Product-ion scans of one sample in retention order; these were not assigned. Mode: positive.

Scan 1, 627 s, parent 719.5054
184.0750 -> 36, 285.2385 -> 6, 313.2742 -> 9, 339.2892 -> 6, 547.4787 -> 6,
716.4802 -> 8, 717.4916 -> 38, 717.5698 -> 6, 719.5053 -> 100

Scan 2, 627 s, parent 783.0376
109.1029 -> 4, 125.0005 -> 6, 184.0738 -> 100, 185.0769 -> 8, 313.2760 -> 5,
417.2496 -> 5, 533.3284 -> 5, 591.3707 -> 4, 762.5210 -> 7, 763.0114 -> 5,
779.5491 -> 7, 780.5526 -> 6, 781.5232 -> 4

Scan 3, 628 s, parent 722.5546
184.0746 -> 15, 313.2755 -> 3, 463.2694 -> 2, 587.4690 -> 2, 719.5027 -> 30,
719.9925 -> 7, 720.4074 -> 3, 720.5082 -> 19, 722.5552 -> 100

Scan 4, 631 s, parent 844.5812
117.0843 -> 1, 175.1317 -> 1, 184.0748 -> 6, 186.1274 -> 1, 215.1435 -> 1,
371.2397 -> 1, 389.2572 -> 1, 447.2934 -> 2, 505.3309 -> 1, 563.3782 -> 1,
621.4163 -> 1, 679.4662 -> 1, 737.4908 -> 1, 795.5489 -> 1, 841.5769 -> 2,
842.5673 -> 2, 844.5820 -> 100

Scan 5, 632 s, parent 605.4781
184.0722 -> 11, 285.2482 -> 6, 321.2397 -> 7, 602.5305 -> 17, 603.4175 -> 10,
605.4759 -> 100

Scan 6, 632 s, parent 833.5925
87.0458 -> 12, 115.0754 -> 10, 117.0914 -> 21, 157.1043 -> 13, 157.1209 -> 21,
175.1359 -> 19, 184.0748 -> 100, 186.1264 -> 27, 215.1454 -> 10, 233.1784 -> 11,
331.2131 -> 11, 389.2524 -> 36, 390.2551 -> 10, 447.2967 -> 43, 448.3029 -> 10,
505.3360 -> 40, 561.3578 -> 9, 563.3824 -> 37, 564.3840 -> 10, 621.4216 -> 34,
677.4465 -> 11, 679.4614 -> 23, 737.5039 -> 25, 795.5444 -> 12, 829.5605 -> 17,
830.0704 -> 17, 830.5554 -> 27, 831.5842 -> 38

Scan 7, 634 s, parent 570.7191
570.3851 -> 7, 570.7178 -> 96, 571.0540 -> 100

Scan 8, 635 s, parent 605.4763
184.0738 -> 10, 285.2454 -> 5, 313.2733 -> 5, 321.2419 -> 5, 602.5342 -> 23,
603.4575 -> 17, 603.5399 -> 9, 605.4753 -> 100

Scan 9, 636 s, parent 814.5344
87.0467 -> 1, 184.0746 -> 15, 185.0735 -> 1, 243.2114 -> 1, 313.2731 -> 1,
399.2348 -> 1, 417.2470 -> 3, 418.2502 -> 1, 475.2908 -> 4, 533.3320 -> 2,
591.3815 -> 1, 592.3900 -> 1, 605.4713 -> 1, 645.4636 -> 1, 649.4104 -> 1,
765.4952 -> 1, 791.5407 -> 4, 792.0333 -> 2, 799.5829 -> 1, 811.5143 -> 1,
811.5827 -> 1, 812.0627 -> 1, 812.5308 -> 1, 814.5352 -> 100

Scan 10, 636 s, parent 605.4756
184.0742 -> 10, 285.2450 -> 4, 293.2082 -> 5, 319.2258 -> 5, 321.2437 -> 8,
322.2459 -> 3, 602.5350 -> 10, 603.4576 -> 26, 605.4771 -> 100

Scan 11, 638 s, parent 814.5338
87.0442 -> 1, 115.0752 -> 1, 184.0744 -> 14, 185.0775 -> 1, 200.1241 -> 1,
258.1633 -> 1, 261.1648 -> 1, 319.2166 -> 1, 341.1984 -> 1, 417.2433 -> 2,
475.2849 -> 2, 533.3350 -> 3, 563.3604 -> 1, 591.3726 -> 2, 649.4135 -> 1,
707.4442 -> 1, 765.5173 -> 1, 791.5327 -> 3, 792.0384 -> 2, 792.5427 -> 1,
793.0212 -> 1, 811.5446 -> 1, 812.5424 -> 1, 814.5363 -> 100

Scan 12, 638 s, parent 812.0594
87.0438 -> 5, 117.0915 -> 6, 184.0739 -> 100, 185.0781 -> 12, 200.1234 -> 5,
313.2789 -> 6, 341.3064 -> 5, 417.2508 -> 12, 475.2909 -> 5, 476.2898 -> 5,
533.3230 -> 6, 591.3814 -> 5, 708.4624 -> 7, 765.4819 -> 5, 791.5332 -> 13,
792.0214 -> 10, 792.5526 -> 6, 808.5718 -> 5, 809.5460 -> 8, 809.5881 -> 8

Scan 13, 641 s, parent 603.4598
285.2431 -> 3, 286.2491 -> 2, 291.1892 -> 5, 313.2773 -> 2, 319.2240 -> 12,
320.2265 -> 3, 601.4496 -> 1, 601.5303 -> 14, 603.4606 -> 100

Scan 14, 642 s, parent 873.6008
99.0825 -> 2, 157.1010 -> 1, 184.0733 -> 4, 563.3824 -> 2, 605.4743 -> 2,
615.3718 -> 1, 679.4692 -> 1, 737.4908 -> 2, 795.5461 -> 1, 853.5732 -> 2,
869.5892 -> 2, 870.5721 -> 2, 870.6138 -> 3, 871.5544 -> 2, 871.6161 -> 4,
873.6036 -> 100

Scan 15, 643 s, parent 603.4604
184.0739 -> 2, 291.1936 -> 11, 292.1952 -> 2, 319.2265 -> 14, 320.2279 -> 5,
347.2207 -> 3, 557.5013 -> 2, 601.4573 -> 3, 601.5269 -> 20, 603.4605 -> 100

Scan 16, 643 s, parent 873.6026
117.0919 -> 2, 157.1033 -> 2, 175.1314 -> 2, 184.0763 -> 2, 186.1247 -> 3,
389.2508 -> 1, 505.3462 -> 1, 563.3745 -> 1, 621.4286 -> 1, 680.4688 -> 1,
795.5608 -> 1, 870.5739 -> 2, 871.5984 -> 4, 873.6024 -> 100

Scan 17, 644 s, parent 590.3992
181.1618 -> 5, 191.1408 -> 6, 290.2474 -> 4, 308.2613 -> 4, 310.3097 -> 4,
447.2986 -> 4, 467.3138 -> 4, 587.5397 -> 4, 590.3994 -> 100

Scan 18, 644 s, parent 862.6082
115.0756 -> 9, 117.0930 -> 30, 157.1033 -> 14, 157.1227 -> 14, 175.1327 -> 11,
184.0749 -> 100, 186.1247 -> 15, 233.1742 -> 19, 331.2094 -> 12, 389.2528 -> 30,
390.2558 -> 10, 447.2911 -> 31, 448.3036 -> 9, 505.3372 -> 26, 563.3763 -> 20,
621.4236 -> 21, 622.4183 -> 9, 679.4620 -> 25, 680.4730 -> 12, 737.4999 -> 26,
795.5330 -> 10, 853.5858 -> 8, 858.5815 -> 15, 859.0797 -> 30, 859.5849 -> 33,
860.0837 -> 12, 860.5978 -> 14, 862.6176 -> 13

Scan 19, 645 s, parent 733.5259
184.0756 -> 19, 313.2739 -> 3, 551.3988 -> 7, 591.5003 -> 3, 591.5759 -> 6,
592.5720 -> 5, 615.5002 -> 12, 616.5065 -> 5, 715.5145 -> 8, 730.5065 -> 6,
731.5101 -> 23, 733.5226 -> 100

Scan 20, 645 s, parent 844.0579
87.0444 -> 1, 99.0822 -> 1, 157.1233 -> 2, 184.0742 -> 3, 200.1214 -> 2,
313.2737 -> 1, 475.2928 -> 2, 533.3363 -> 3, 591.3707 -> 2, 649.4247 -> 1,
707.4561 -> 2, 801.5851 -> 1, 820.5583 -> 1, 821.0594 -> 1, 823.5414 -> 1,
841.5916 -> 3, 844.0576 -> 100

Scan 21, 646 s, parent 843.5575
87.0454 -> 2, 184.0742 -> 2, 200.1207 -> 2, 206.1366 -> 1, 235.1704 -> 1,
313.2759 -> 1, 359.1962 -> 1, 417.2515 -> 2, 475.3014 -> 1, 533.3256 -> 2,
534.3328 -> 1, 591.3769 -> 2, 592.3701 -> 1, 649.4158 -> 2, 650.4276 -> 1,
707.4587 -> 1, 765.5023 -> 2, 820.5621 -> 2, 821.0696 -> 1, 821.5540 -> 1,
823.5339 -> 1, 840.5502 -> 1, 841.5708 -> 2, 843.5564 -> 100

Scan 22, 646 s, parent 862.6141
99.0810 -> 14, 117.0912 -> 35, 157.1045 -> 23, 157.1220 -> 19, 175.1335 -> 24,
184.0739 -> 100, 186.1242 -> 20, 233.1754 -> 13, 331.2125 -> 10, 389.2557 -> 29,
447.2964 -> 22, 448.2962 -> 10, 505.3307 -> 25, 563.3725 -> 33, 564.3885 -> 11,
621.4222 -> 31, 622.4173 -> 10, 679.4609 -> 26, 680.4632 -> 16, 737.5087 -> 21,
795.5438 -> 20, 853.5974 -> 14, 854.6116 -> 10, 858.5836 -> 25, 859.0809 -> 76,
859.5870 -> 51, 860.0861 -> 25, 860.5995 -> 28

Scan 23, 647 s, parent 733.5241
109.1031 -> 8, 183.1429 -> 5, 184.0750 -> 17, 321.2408 -> 5, 421.2585 -> 5,
435.2656 -> 5, 477.2855 -> 8, 547.4684 -> 6, 589.5619 -> 5, 591.5718 -> 10,
592.5857 -> 6, 615.5020 -> 9, 637.5516 -> 7, 645.4285 -> 5, 715.5070 -> 8,
730.5025 -> 9, 731.5086 -> 54, 733.5241 -> 100

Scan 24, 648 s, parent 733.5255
141.0186 -> 2, 184.0740 -> 7, 185.0802 -> 3, 227.1293 -> 4, 279.2283 -> 2,
313.2734 -> 3, 319.2293 -> 3, 337.2738 -> 2, 435.2759 -> 8, 435.3161 -> 3,
436.2765 -> 3, 455.3351 -> 4, 475.2617 -> 2, 477.2852 -> 5, 505.3556 -> 3,
507.3616 -> 3, 575.4896 -> 3, 591.5589 -> 4, 597.5015 -> 3, 613.4825 -> 4,
615.4970 -> 18, 616.4936 -> 6, 637.5417 -> 3, 715.5142 -> 12, 716.5250 -> 3,
730.4973 -> 4, 731.5112 -> 36, 733.5211 -> 100

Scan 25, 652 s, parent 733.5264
184.0755 -> 9, 227.1296 -> 9, 313.2734 -> 4, 319.2253 -> 10, 435.2719 -> 9,
455.3425 -> 10, 475.2636 -> 5, 483.3731 -> 5, 507.3692 -> 5, 575.5034 -> 5,
591.5751 -> 7, 613.4816 -> 23, 614.4836 -> 5, 615.4992 -> 7, 616.4911 -> 7,
715.5204 -> 9, 716.5145 -> 4, 730.5336 -> 6, 731.5074 -> 100, 733.5243 -> 64

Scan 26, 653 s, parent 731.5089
171.1054 -> 2, 184.0744 -> 9, 279.2425 -> 2, 319.2278 -> 8, 359.2582 -> 3,
435.2761 -> 4, 436.2669 -> 3, 455.3375 -> 3, 475.2654 -> 5, 483.3690 -> 3,
507.3708 -> 2, 591.5050 -> 3, 591.5695 -> 3, 613.4816 -> 18, 614.4801 -> 8,
615.4977 -> 8, 715.5244 -> 3, 727.9755 -> 7, 728.4756 -> 6, 728.9779 -> 2,
729.0126 -> 3, 729.4861 -> 5, 731.5087 -> 100

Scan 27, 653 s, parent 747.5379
95.0852 -> 5, 165.0862 -> 4, 184.0748 -> 100, 185.0767 -> 5, 304.2347 -> 5,
449.2992 -> 6, 489.2787 -> 8, 491.3000 -> 7, 577.5106 -> 6, 613.4778 -> 9,
615.4942 -> 9, 616.5065 -> 5, 729.5248 -> 6, 744.5440 -> 9, 745.5198 -> 79,
747.5392 -> 97

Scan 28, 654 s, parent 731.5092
123.1193 -> 3, 125.0992 -> 3, 153.1264 -> 3, 184.0716 -> 5, 227.1285 -> 4,
279.2447 -> 4, 319.2249 -> 10, 353.2675 -> 3, 435.2730 -> 8, 455.3309 -> 3,
475.2488 -> 4, 483.3608 -> 3, 547.4804 -> 3, 587.4636 -> 3, 591.5114 -> 6,
591.5755 -> 6, 601.4841 -> 3, 601.5208 -> 3, 613.4835 -> 26, 614.4843 -> 10,
615.4926 -> 7, 715.5147 -> 4, 727.9747 -> 11, 728.4717 -> 7, 729.4980 -> 9,
729.5433 -> 11, 731.5090 -> 100

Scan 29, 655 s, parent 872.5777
87.0468 -> 1, 184.0741 -> 3, 203.1292 -> 1, 417.2433 -> 2, 475.2837 -> 2,
533.3477 -> 1, 534.3321 -> 1, 649.4127 -> 1, 707.4183 -> 1, 707.4642 -> 3,
708.4595 -> 1, 765.5022 -> 2, 823.5175 -> 1, 869.5613 -> 1, 870.0851 -> 1,
870.6121 -> 2, 872.5771 -> 100

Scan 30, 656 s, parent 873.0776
87.0453 -> 1, 117.0919 -> 1, 157.1277 -> 1, 184.0726 -> 1, 200.1197 -> 1,
203.1256 -> 1, 313.2689 -> 1, 417.2503 -> 2, 475.2798 -> 1, 476.2917 -> 1,
533.3354 -> 2, 591.3687 -> 3, 649.4193 -> 2, 650.4068 -> 1, 707.4629 -> 1,
765.5012 -> 2, 766.5045 -> 1, 786.5193 -> 1, 823.5467 -> 1, 849.5601 -> 1,
850.0855 -> 2, 850.5766 -> 1, 869.5547 -> 1, 870.6041 -> 3, 873.0779 -> 100

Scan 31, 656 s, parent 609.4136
184.0750 -> 3, 280.2683 -> 6, 310.3050 -> 5, 313.2754 -> 3, 607.5198 -> 7,
609.4132 -> 100

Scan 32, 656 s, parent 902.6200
184.0739 -> 2, 505.3379 -> 2, 563.3792 -> 2, 621.4179 -> 2, 735.5205 -> 1,
737.5054 -> 2, 899.6119 -> 2, 899.6687 -> 1, 902.6229 -> 100

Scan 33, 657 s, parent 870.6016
87.0443 -> 59, 145.0877 -> 29, 184.0744 -> 34, 200.1222 -> 43, 203.1296 -> 43,
261.1666 -> 30, 417.2413 -> 64, 475.2899 -> 66, 533.3299 -> 100, 534.3404 -> 29,
591.3654 -> 58, 592.3682 -> 26, 649.4195 -> 56, 707.4507 -> 49, 708.4647 -> 29,
765.5024 -> 58, 823.5468 -> 50, 824.5131 -> 26, 849.5774 -> 61, 850.0734 -> 52,
850.5853 -> 28, 870.6038 -> 59

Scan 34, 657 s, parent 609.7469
117.0864 -> 2, 280.2656 -> 2, 282.2785 -> 2, 282.3181 -> 2, 310.3135 -> 2,
313.2862 -> 2, 390.2532 -> 2, 447.3034 -> 2, 505.3361 -> 2, 563.3682 -> 2,
606.4281 -> 2, 607.4035 -> 2, 607.4827 -> 2, 607.5243 -> 3, 609.7491 -> 100

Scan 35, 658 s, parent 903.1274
157.1208 -> 2, 175.1354 -> 2, 215.1474 -> 2, 447.2934 -> 2, 505.3365 -> 2,
563.3826 -> 1, 621.4214 -> 2, 679.4661 -> 1, 680.4647 -> 2, 735.5007 -> 1,
737.5057 -> 2, 795.5560 -> 1, 872.5805 -> 1, 873.0798 -> 1, 900.6422 -> 1,
901.0878 -> 1, 901.4202 -> 1, 901.4834 -> 1, 901.6146 -> 8, 903.1247 -> 100

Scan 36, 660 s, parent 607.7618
282.3195 -> 12, 409.2725 -> 14, 438.2899 -> 10, 447.2896 -> 10, 605.3799 -> 13,
605.4775 -> 100

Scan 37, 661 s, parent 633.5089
313.2788 -> 5, 319.2224 -> 4, 321.2437 -> 9, 377.2700 -> 4, 576.5048 -> 4,
585.5221 -> 3, 631.4123 -> 5, 631.4933 -> 48, 633.5065 -> 100

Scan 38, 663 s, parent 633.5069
313.2716 -> 3, 319.2246 -> 6, 321.2399 -> 8, 631.4915 -> 54, 633.5072 -> 100

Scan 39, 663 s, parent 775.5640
184.0737 -> 88, 319.2282 -> 6, 477.3248 -> 9, 517.3200 -> 4, 519.3206 -> 4,
615.5074 -> 6, 757.5458 -> 6, 758.5549 -> 6, 772.5522 -> 19, 772.6296 -> 7,
773.5557 -> 100, 775.5662 -> 90

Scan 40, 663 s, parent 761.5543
95.0883 -> 6, 169.1249 -> 6, 184.0736 -> 8, 313.2684 -> 7, 319.2235 -> 6,
370.3463 -> 6, 631.4214 -> 10, 645.4323 -> 9, 647.4478 -> 6, 743.5483 -> 12,
758.5554 -> 25, 759.5417 -> 76, 761.5547 -> 100

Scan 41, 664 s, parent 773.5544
183.0629 -> 4, 184.0755 -> 100, 185.0804 -> 6, 319.2268 -> 9, 477.3156 -> 8,
515.3099 -> 5, 519.3525 -> 4, 613.4890 -> 7, 615.4927 -> 6, 633.5013 -> 4,
757.5657 -> 6, 770.5332 -> 12, 771.5382 -> 33, 773.5569 -> 98

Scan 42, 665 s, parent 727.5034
285.2378 -> 5, 585.4522 -> 6, 659.5276 -> 5, 725.4847 -> 9, 727.5049 -> 100

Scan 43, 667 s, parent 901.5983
99.0838 -> 1, 117.0875 -> 1, 157.1181 -> 1, 200.1222 -> 1, 229.1487 -> 1,
341.1961 -> 1, 359.2058 -> 1, 417.2506 -> 2, 475.2916 -> 2, 533.3293 -> 2,
534.3298 -> 1, 589.3630 -> 1, 591.3633 -> 2, 649.4102 -> 1, 707.4603 -> 2,
708.4645 -> 1, 765.4993 -> 1, 823.5383 -> 1, 881.5933 -> 1, 897.6769 -> 1,
898.6169 -> 1, 899.1224 -> 1, 899.6282 -> 3, 901.5984 -> 100

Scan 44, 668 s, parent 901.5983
87.0455 -> 1, 157.1189 -> 1, 175.1338 -> 1, 200.1231 -> 1, 359.2141 -> 1,
417.2457 -> 3, 475.2895 -> 2, 533.3230 -> 2, 591.3766 -> 1, 649.4039 -> 2,
650.4061 -> 1, 707.4583 -> 2, 708.4667 -> 1, 765.4979 -> 1, 823.5337 -> 1,
878.5799 -> 1, 881.5643 -> 1, 898.6804 -> 1, 899.1069 -> 2, 899.6190 -> 3,
901.5967 -> 100

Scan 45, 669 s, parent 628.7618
153.1243 -> 2, 313.2783 -> 8, 319.1754 -> 2, 319.2267 -> 45, 320.2293 -> 7,
375.2569 -> 8, 376.2587 -> 2, 506.3409 -> 2, 513.2547 -> 2, 585.5381 -> 2,
591.4941 -> 3, 625.3041 -> 3, 626.3231 -> 3, 628.7615 -> 100

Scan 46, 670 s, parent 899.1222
115.0729 -> 41, 200.1241 -> 72, 258.1623 -> 49, 319.2167 -> 47, 417.2399 -> 49,
475.2868 -> 64, 533.3312 -> 100, 591.3830 -> 47, 649.4040 -> 62, 650.4156 -> 48,
707.4619 -> 82, 733.5205 -> 40, 765.5048 -> 57, 814.5325 -> 48, 823.5577 -> 45,
895.5881 -> 44, 896.5920 -> 40, 897.5982 -> 49, 899.1202 -> 71

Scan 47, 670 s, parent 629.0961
319.2260 -> 8, 320.2317 -> 2, 331.2132 -> 1, 375.2555 -> 2, 447.2932 -> 1,
467.3115 -> 1, 627.4969 -> 1, 629.0958 -> 100

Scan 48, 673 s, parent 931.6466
117.0937 -> 1, 273.1915 -> 1, 389.2471 -> 1, 436.9056 -> 1, 447.2944 -> 1,
505.3380 -> 1, 621.4200 -> 2, 679.4623 -> 2, 680.4800 -> 1, 707.4628 -> 1,
928.6273 -> 1, 928.6833 -> 2, 929.1566 -> 2, 929.6713 -> 2, 931.6434 -> 100

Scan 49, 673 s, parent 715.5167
313.2736 -> 4, 319.2290 -> 13, 419.2766 -> 5, 459.2788 -> 6, 613.4811 -> 25,
614.4847 -> 10, 615.4821 -> 6, 648.5405 -> 4, 712.4269 -> 16, 713.3599 -> 5,
713.4451 -> 8, 713.4993 -> 5, 715.5136 -> 100

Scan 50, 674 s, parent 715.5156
153.1292 -> 4, 184.0760 -> 5, 279.2323 -> 4, 313.2766 -> 6, 319.2278 -> 13,
320.2295 -> 3, 397.2988 -> 4, 419.2776 -> 4, 459.2700 -> 11, 523.4777 -> 4,
591.4982 -> 4, 613.4833 -> 21, 614.4813 -> 9, 615.4927 -> 7, 712.4396 -> 11,
713.3472 -> 3, 713.4379 -> 7, 715.5115 -> 100

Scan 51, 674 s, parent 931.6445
117.0922 -> 2, 157.1159 -> 1, 186.1290 -> 1, 235.1612 -> 1, 389.2510 -> 2,
447.2953 -> 1, 621.4208 -> 1, 737.5040 -> 1, 853.5926 -> 1, 927.6623 -> 1,
928.1411 -> 1, 929.6743 -> 4, 931.6420 -> 100

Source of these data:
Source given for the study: food metagenome
Acquired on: maXis
Study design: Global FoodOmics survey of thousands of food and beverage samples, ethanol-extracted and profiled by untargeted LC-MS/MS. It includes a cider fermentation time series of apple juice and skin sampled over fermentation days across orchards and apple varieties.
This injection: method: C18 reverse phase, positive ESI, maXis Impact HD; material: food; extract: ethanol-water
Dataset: GFOP - Food - Plate1-26;28
MassIVE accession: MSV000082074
